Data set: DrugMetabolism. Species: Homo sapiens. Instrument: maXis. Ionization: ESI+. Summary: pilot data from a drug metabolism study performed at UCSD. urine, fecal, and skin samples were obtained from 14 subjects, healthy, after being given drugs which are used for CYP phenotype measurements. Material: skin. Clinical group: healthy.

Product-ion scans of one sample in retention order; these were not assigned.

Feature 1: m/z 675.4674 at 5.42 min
strong (>30%): 675.4659
medium (5-30%): 347.2550 365.1362
weak (<5%): 81.0273 155.1059 167.1002 199.1233 227.1355 287.1429 311.3046 337.1089 339.0773 348.2570 363.1747 366.1564 509.4154 643.4540 672.4233 672.4565 672.5197 673.4410 673.5063

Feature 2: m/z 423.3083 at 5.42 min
strong (>30%): 423.3083
medium (5-30%): 180.9879
weak (<5%): 95.0181 135.1135 146.1035 152.9933 162.9649 167.1252 189.1653 235.2065 250.2626 261.1185 261.2198 276.2736 330.2958 343.2641 367.2908 403.1563 405.3565 420.3362 421.2267 421.4877

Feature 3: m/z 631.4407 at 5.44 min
strong (>30%): 631.4391
medium (5-30%): 629.4440
weak (<5%): 89.0569 124.0798 146.0925 175.1281 186.1221 189.1094 213.1266 239.1387 311.3018 371.0929 460.3572 497.3863 507.3336 534.8121 589.2476 598.2774 628.3821 628.4734 628.6027 629.4995

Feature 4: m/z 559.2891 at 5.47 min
strong (>30%): 559.2889
weak (<5%): 89.0545 200.1306 207.1355 241.2485 439.3414 541.4177 557.3886

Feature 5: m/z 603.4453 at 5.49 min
strong (>30%): 603.4443
weak (<5%): 601.4587

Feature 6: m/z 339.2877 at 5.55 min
strong (>30%): 337.1075 339.2876

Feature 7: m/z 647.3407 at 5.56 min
strong (>30%): 647.3427
medium (5-30%): 337.1069
weak (<5%): 113.1321 131.0828 163.1447 221.1355 260.1281 305.1540 319.1913 373.2823 527.3968 528.4010 567.3792 567.4317 643.4714 644.4713 645.4517 645.5919

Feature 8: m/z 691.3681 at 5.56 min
strong (>30%): 691.3663
weak (<5%): 123.0480 239.0833 265.1068 316.2047 337.1018 339.3281 356.0757 365.1389 371.2172 387.2347 520.2827 571.4133 572.4193 574.4228 587.4208 611.4884 687.4858 688.4964 689.3502 689.4137 689.4785

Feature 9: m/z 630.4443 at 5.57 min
strong (>30%): 117.0876 157.1005 175.1291 186.1223 215.1446 233.1769 563.3776 627.4063 627.4409
medium (5-30%): 81.0267 99.0761 244.1632 273.1875 302.2064 379.3365 429.2863 447.2901 505.3336 547.4196 621.4161 622.4129 628.3492

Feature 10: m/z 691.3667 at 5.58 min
strong (>30%): 691.3669
weak (<5%): 133.0948 177.1145 337.0884 365.1375 571.4161 572.4158 591.4454 611.4805 687.4930 688.3897 688.5068 689.4784

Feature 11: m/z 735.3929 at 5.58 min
strong (>30%): 735.3923
weak (<5%): 101.0568 201.1780 261.1112 323.0092 337.0997 381.2932 395.3700 429.8199 459.2981 615.4455 616.4388 617.4655 655.5062 677.8959 731.4742 731.5339 732.4579 732.5054 733.3708 733.5146 733.5689

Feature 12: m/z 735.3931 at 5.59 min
strong (>30%): 735.3935
weak (<5%): 133.0811 135.0953 257.2364 262.1070 337.1068 385.2365 441.1284 461.2934 615.4616 616.4440 633.4538 634.4897 705.4260 714.3986 720.6732 731.5000 732.4868 732.5312 733.4192 733.4994 733.5571

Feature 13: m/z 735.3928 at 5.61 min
strong (>30%): 735.3943
medium (5-30%): 615.4411
weak (<5%): 173.1175 187.0912 247.1596 261.1168 273.1867 295.1727 337.0993 385.1440 616.4410 633.4747 634.4530 655.4978 656.4921 680.4286 731.5253 732.4623 732.5311 732.7369 733.4437 733.5093

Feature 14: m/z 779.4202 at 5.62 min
strong (>30%): 777.5349 779.4186
medium (5-30%): 337.1136 659.4686 776.5249 777.4669
weak (<5%): 265.1147 266.1519 292.1949 305.1898 309.1964 330.3319 338.1056 411.2057 465.3376 468.3527 574.3210 677.4693 699.5211 735.0853 775.5450

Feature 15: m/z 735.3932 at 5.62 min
strong (>30%): 735.3920
medium (5-30%): 733.5077
weak (<5%): 89.0545 204.1492 231.1622 239.0882 261.1225 287.1498 289.6819 313.1980 337.1121 411.3625 425.3901 615.4421 616.4481 639.3349 655.5140 731.4490 731.4947 732.4971 732.6142 733.4520

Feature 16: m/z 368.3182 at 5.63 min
strong (>30%): 366.1400 368.3163
medium (5-30%): 81.0627 263.2368 280.2628 326.3058 327.3104
weak (<5%): 127.1009 142.1547 167.0564 172.9860 181.1659 245.2289 252.1559 263.1735 265.0983 277.1250 283.2113 299.2338 323.1689 323.2779 325.1519

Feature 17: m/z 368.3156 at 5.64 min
strong (>30%): 326.3025 327.3090 366.1403 368.3161
medium (5-30%): 91.0534 133.0947 137.0522 137.0903 175.1550 185.1522 196.1274 200.1558 230.1122 239.9870 280.2560 280.2784 304.2568 307.2493 353.7128 355.0622 366.2491 366.2954

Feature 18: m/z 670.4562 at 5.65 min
strong (>30%): 670.4551
medium (5-30%): 283.2589 339.2288 507.4176 667.1063 667.4561 667.7845 668.4745 668.6159
weak (<5%): 117.0874 301.1945 321.2446 339.2780 365.1401 407.1933 508.4189 653.5040 667.3474 667.3842 667.5300 668.3858 668.4358

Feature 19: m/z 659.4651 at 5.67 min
strong (>30%): 99.0770 117.0877 157.1030 175.1310 186.1232 215.1428 244.1696 273.1878 447.2917 657.4549 657.5009
medium (5-30%): 81.0264 115.0711 158.1016 214.1412 233.1705 245.1666 291.2159 418.7947 503.3181 621.4266 657.7822

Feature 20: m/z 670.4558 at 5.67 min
strong (>30%): 670.4548
medium (5-30%): 507.4147 667.7800
weak (<5%): 87.0384 117.0871 150.9966 186.1225 201.1728 233.1698 339.2260 345.1465 365.1386 415.2387 508.4224 653.4854 667.4618 667.5169 668.1044 668.5112 668.5684 668.6207 668.6931

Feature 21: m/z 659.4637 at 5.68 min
strong (>30%): 117.0882 157.1010 175.1307 186.1230 215.1441 244.1658 302.2120 389.2539 447.2956 657.4878
medium (5-30%): 81.0274 99.0777 115.0721 206.1351 233.1767 273.1813 331.2187 505.3374 506.3370 563.3833 656.4229 659.4540

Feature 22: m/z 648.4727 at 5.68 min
strong (>30%): 108.0827 117.0893 137.1036 175.1327 233.1784 337.1059
medium (5-30%): 87.0372 99.0756 101.0935 115.0734 157.1225 166.1261 204.1535 224.1693 251.1792 253.1850 262.1930 291.2133 338.1118 645.4429 645.4852 646.4523

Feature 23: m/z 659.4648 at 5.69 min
strong (>30%): 81.0261 115.0732 117.0868 157.1006 186.1219 215.1454 233.1734 244.1618 273.1905 389.2541 657.4893
medium (5-30%): 99.0779 157.1243 175.1321 185.1154 302.2055 371.2365 447.2930 505.3373 563.3649 621.4187 659.4601

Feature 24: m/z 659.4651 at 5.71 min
strong (>30%): 99.0772 115.0715 117.0866 157.1030 175.1295 185.1163 186.1213 214.1373 243.1563 244.1649 273.1898 389.2534 447.2897 657.4611
medium (5-30%): 81.0254 157.1222 215.1425 302.2063 505.3356 561.3547 563.3927 621.4161

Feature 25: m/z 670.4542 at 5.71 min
strong (>30%): 670.4536
medium (5-30%): 145.1206 339.2294 667.4352 667.4859 668.6249
weak (<5%): 146.1210 213.0033 273.1936 283.2640 325.2012 429.1082 430.1020 437.3334 507.4216 508.4187 666.7247 667.0985 667.5706 667.7845 668.1245 668.5029

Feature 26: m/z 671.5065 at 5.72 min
strong (>30%): 669.4496 669.9464 671.5074
medium (5-30%): 339.2258 668.4614 669.5238
weak (<5%): 399.1991 507.4153 508.4199 668.1363 668.5269 668.5579 668.6105

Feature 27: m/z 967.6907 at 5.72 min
strong (>30%): 967.6885
weak (<5%): 89.0552 133.0838 173.1511 215.1538 233.1753 233.1992 332.2079 493.3298 532.1552 795.5436 950.3412 950.4245 963.7301 964.4686 964.5631 964.6198 964.7039 964.7507 965.6251 965.6685 965.9545

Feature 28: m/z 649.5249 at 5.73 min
strong (>30%): 145.1203 337.1050 647.4575
medium (5-30%): 99.0759 115.0718 117.0884 137.1041 146.1207 155.0219 157.1207 166.1266 175.1304 204.1552 211.1283 215.1390 233.1776 291.2179 338.1074 367.2601 425.3101 645.4878 646.4580

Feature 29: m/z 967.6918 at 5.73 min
strong (>30%): 967.6880
weak (<5%): 117.0886 175.1268 233.1726 291.7173 309.2451 320.2377 533.3757 741.9871 963.2655 963.7236 964.7373 965.6017 965.6489

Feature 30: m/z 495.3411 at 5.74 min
strong (>30%): 495.3395
weak (<5%): 130.0492 163.1420 174.1549 214.1609 227.1897 239.1253 249.2461 283.2289 313.2809 331.2724 377.1221 381.1770 403.2440 442.2319 458.3724 459.3335 461.3062 473.1960 475.3980 476.4138 493.3640

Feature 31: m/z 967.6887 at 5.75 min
strong (>30%): 967.6864
weak (<5%): 108.0811 117.0903 175.1321 231.1921 232.1971 320.7456 340.2347 417.2493 451.2012 505.3674 533.3822 547.3801 587.8822 598.2397 879.0693 951.4870 963.6166 963.7382 964.6443 964.7692 965.6641

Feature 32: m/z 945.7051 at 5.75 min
strong (>30%): 115.1064 173.1519 231.1930
medium (5-30%): 99.0745 115.0722 117.0887 174.1582 175.1320 233.1736 289.2397 291.2184 298.2176 363.2740 365.2982 505.3515 507.2138 511.3180 605.4031 942.6513 943.6615 943.7310 945.6984

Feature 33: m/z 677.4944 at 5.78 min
strong (>30%): 175.1295 204.1552 233.1777 337.1035 365.1375 675.4714
medium (5-30%): 87.0392 101.0936 108.0838 115.0724 117.0878 137.1107 166.1261 209.1178 224.1723 234.1785 291.2102 320.2405 339.1064 349.2624 366.1427 541.4189

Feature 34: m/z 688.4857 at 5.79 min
strong (>30%): 117.0870 175.1317 186.1237 215.1457 233.1776 244.1676 273.1870 389.2667 447.2908 621.4157 685.4703 686.4514 686.9578
medium (5-30%): 157.1049 255.1523 302.2114 302.7031 331.2082 337.1028 505.3375 622.4197 688.4769

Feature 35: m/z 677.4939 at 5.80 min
strong (>30%): 108.0820 117.0875 137.1037 166.1251 175.1328 195.1477 204.1538 233.1747 262.1945 291.2161 365.1365 677.5005
medium (5-30%): 99.0751 101.0922 115.0722 234.1765 309.1704 320.2356 337.1083 366.1381 675.4397 675.4865

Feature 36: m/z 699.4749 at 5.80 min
strong (>30%): 699.4755
weak (<5%): 87.0390 99.1205 166.1317 173.1119 173.1366 186.1390 188.1110 206.1387 215.1391 223.0612 302.2136 337.1039 370.3181 424.3602 690.5065 695.4645 696.5266 696.9965 697.3770 697.4704 697.7614

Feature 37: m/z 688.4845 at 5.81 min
strong (>30%): 186.1230 215.1437 244.1650 273.1866 686.4524 686.9521
medium (5-30%): 99.0757 115.0719 117.0874 157.0993 157.1180 175.1309 185.1127 233.1758 302.2079 331.2118 389.2553 447.2953 505.3387 621.4108 680.4587 685.4998

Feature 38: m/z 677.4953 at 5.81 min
strong (>30%): 108.0824 115.0730 117.0892 137.1041 166.1290 175.1331 233.1745 337.1064 365.1403
medium (5-30%): 99.0771 101.0934 195.1484 204.1526 231.1603 262.1916 291.2165 338.1079 349.2577 366.1422 367.2662 541.3826 675.4535

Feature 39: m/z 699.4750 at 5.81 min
strong (>30%): 699.4760
weak (<5%): 99.0772 175.1322 186.1226 187.1290 215.1451 337.1029 355.0699 389.2466 432.6813 502.3271 505.3235 534.4200 633.8077 688.9770 689.5074 696.4525 696.5499 697.0125 697.4487 697.5021 697.5507

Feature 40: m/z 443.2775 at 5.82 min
strong (>30%): 443.2777
medium (5-30%): 441.3729
weak (<5%): 149.1302 288.2371 343.2949 410.3347 425.3555 440.3495

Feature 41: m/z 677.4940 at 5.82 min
strong (>30%): 108.0824 115.0716 117.0874 137.1053 166.1280 175.1307 204.1531 233.1736 262.1976 337.1056 365.1403
medium (5-30%): 87.0390 99.0763 157.1215 159.1324 176.1332 195.1502 231.1566 291.2199 366.1413 367.2615 599.4363

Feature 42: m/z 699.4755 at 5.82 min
strong (>30%): 699.4753
weak (<5%): 157.0967 157.1187 209.0809 272.1774 273.1838 299.0590 309.1718 313.1973 331.2306 355.0740 389.2436 395.4073 409.3569 563.3701 614.4089 661.9703 696.4578 697.0019 697.3297 697.4856 697.5558

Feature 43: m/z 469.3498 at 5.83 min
strong (>30%): 469.3496
medium (5-30%): 467.3806
weak (<5%): 95.0818 109.0687 109.0913 177.0794 179.0889 187.1416 188.1262 193.0189 193.1187 209.1108 211.1687 221.2329 251.1942 294.1377 311.2466 448.3641 454.3726 466.4725 466.5407 467.2976

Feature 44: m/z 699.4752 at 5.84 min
strong (>30%): 699.4747
weak (<5%): 166.1249 175.1328 186.1234 239.1250 265.1717 265.2546 299.7315 302.2073 336.2537 389.2568 390.2509 451.2191 469.5407 505.3300 576.8658 692.1447 696.4760 696.9902 697.4152 697.4528 697.5290

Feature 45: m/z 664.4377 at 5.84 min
strong (>30%): 662.4392 664.4385
medium (5-30%): 81.0267 87.0396 99.0751 175.1254 177.1765 233.1734 277.1430 291.2222 305.8665 349.2688 429.0894 450.3290 507.4158 554.3768 643.6034 661.3643 661.4346 661.4999 661.9581 662.9299

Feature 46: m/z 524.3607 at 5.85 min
strong (>30%): 524.3597
medium (5-30%): 522.5992
weak (<5%): 115.1104 127.0356 197.0777 228.2281 253.1402 261.1019 314.9421 333.1851 367.1365 381.3472 383.2951 384.3170 462.3731 481.3747 507.4099 521.3894 522.3572 522.3957 522.5353 522.6705

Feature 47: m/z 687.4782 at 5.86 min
strong (>30%): 115.0716 117.0872 186.1249 684.4525 684.9497 685.4507
medium (5-30%): 81.0256 99.0779 175.1316 185.1138 214.1374 215.1416 243.1589 244.1699 272.1741 302.2052 387.2418 389.2535 503.3262 505.3252 621.4158 679.4634

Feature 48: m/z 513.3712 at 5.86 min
strong (>30%): 81.0257 115.1089 117.0889 173.1516 185.1327 214.1525 231.1945
medium (5-30%): 101.0915 143.1060 174.1541 233.1758 243.1709 289.2411 311.2191 369.2625 387.2710 429.2659 429.2909 485.3472 487.3221 511.3755 513.3694

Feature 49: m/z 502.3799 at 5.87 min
strong (>30%): 117.0876 175.1327 499.3926
medium (5-30%): 101.0932 115.0708 115.1069 133.0755 145.1205 157.0138 173.1550 175.1074 176.1253 221.1169 233.1766 239.1178 291.2154 439.3570 466.5476 479.3457 493.8398 499.3358 499.5172

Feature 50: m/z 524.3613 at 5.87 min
strong (>30%): 524.3613
medium (5-30%): 522.5971
weak (<5%): 80.9398 185.1320 213.0595 214.1549 224.1369 243.1766 283.9782 289.0035 299.1792 330.7629 463.2602 467.3653 481.3642 487.4196 491.6946 496.8404 506.2339 521.3649 522.3832 522.4281

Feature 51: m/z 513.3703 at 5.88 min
strong (>30%): 115.1067 173.1531 185.1353 231.1954
medium (5-30%): 81.0254 105.0327 117.0861 117.1154 124.0408 174.1548 175.1294 190.1487 199.1556 210.1187 214.1564 241.1699 243.1861 429.2830 510.3779 511.2386 511.3938 513.3776

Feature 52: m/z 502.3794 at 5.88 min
strong (>30%): 115.1070 117.0876 173.1523 175.1303 233.1749 499.4025
medium (5-30%): 135.1104 189.1689 217.1414 255.1702 311.2578 399.3940 427.3392 439.3589 443.3736 461.3480 479.3567 483.4120 499.3711 500.3471 500.3971 502.3795

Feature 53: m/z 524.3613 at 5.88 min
strong (>30%): 524.3607
medium (5-30%): 383.3097 522.5954
weak (<5%): 173.1531 250.1567 281.2505 296.2354 299.0754 323.2576 325.1023 331.3411 365.3179 381.2803 449.3672 465.3077 473.2606 487.5374 490.3915 508.4229 521.3822 521.4814 522.4849

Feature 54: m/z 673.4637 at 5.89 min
strong (>30%): 117.0868 200.1211 229.1407 670.5234 671.4612 671.5272
medium (5-30%): 87.0396 88.0421 115.0741 177.1177 215.1647 233.1737 258.1733 287.1843 287.6889 413.1450 423.3557 533.3217 652.5143 654.4996 669.5279 671.3967

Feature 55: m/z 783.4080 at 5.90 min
strong (>30%): 337.1039 469.2933 470.2947
medium (5-30%): 338.1052 393.3018 394.3089 413.2646 779.5327 781.5858
weak (<5%): 153.0588 195.0517 414.2568 781.4233

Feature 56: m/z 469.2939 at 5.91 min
strong (>30%): 469.2924
medium (5-30%): 147.1146 466.3247 467.3514
weak (<5%): 195.1419 196.1112 202.0218 227.1555 233.0790 260.2187 293.1516 314.9258 343.1627 359.7044 379.1371 381.1627 386.3398 399.2764 412.3791 413.2625 453.3725 466.3588

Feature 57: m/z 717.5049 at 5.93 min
strong (>30%): 117.0883 157.1000 175.1312 186.1229 215.1444 244.1635 273.1879 389.2500 447.2990
medium (5-30%): 87.0389 101.0921 115.0729 157.1198 233.1712 302.2105 331.2313 331.7282 429.2816 505.3337 563.3813 621.4179 679.4591

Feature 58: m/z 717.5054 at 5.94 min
strong (>30%): 99.0771 101.0938 115.0720 117.0873 157.1006 175.1300 185.1146 186.1222 215.1445 233.1747 244.1655 273.1844 302.2076 331.7269 389.2520 447.2905 505.3351 563.3759 621.4184 679.4586
medium (5-30%): 157.1208 445.2770

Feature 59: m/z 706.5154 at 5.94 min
strong (>30%): 99.0757 108.0826 115.0715 117.0878 137.1045 157.1203 166.1246 175.1317 204.1544 233.1747 262.1941 291.2169 365.1363 702.9492 703.4624
medium (5-30%): 87.0407 101.0902 159.1356 195.1475 337.1053 349.2584 703.5338

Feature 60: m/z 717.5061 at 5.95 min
strong (>30%): 117.0856 175.1321 186.1223 215.1425 244.1664 273.1866 621.4189
medium (5-30%): 99.0744 115.0720 157.1012 185.1151 214.1382 233.1720 243.1560 302.7105 331.2249 389.2494 445.2773 447.2964 505.3293 563.3786 715.5108

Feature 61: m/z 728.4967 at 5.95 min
strong (>30%): 728.4952
weak (<5%): 99.0759 101.0936 117.0873 175.1283 186.1240 215.1419 235.1607 273.1895 389.2445 563.3878 679.4669 685.4219 718.5164 724.7818 724.9690 725.4709 725.5151 725.5483 725.9664 726.0153 726.5157

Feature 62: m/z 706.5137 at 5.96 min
strong (>30%): 108.0822 117.0880 137.1040 166.1245 175.1320 204.1545 233.1746 262.1963
medium (5-30%): 87.0367 99.0767 101.0914 115.0733 157.1197 195.1480 224.1666 291.2178 365.1373 367.2643 425.3119 702.9550 703.4537 703.4912

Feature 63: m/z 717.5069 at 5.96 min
strong (>30%): 99.0775 117.0873 157.1015 157.1205 175.1305 185.1158 186.1222 214.1362 215.1448 244.1658 273.1853 302.2092 331.2280 389.2555 447.2906 505.3354 563.3768
medium (5-30%): 115.0715 233.1723 302.7054 445.2763 713.9669
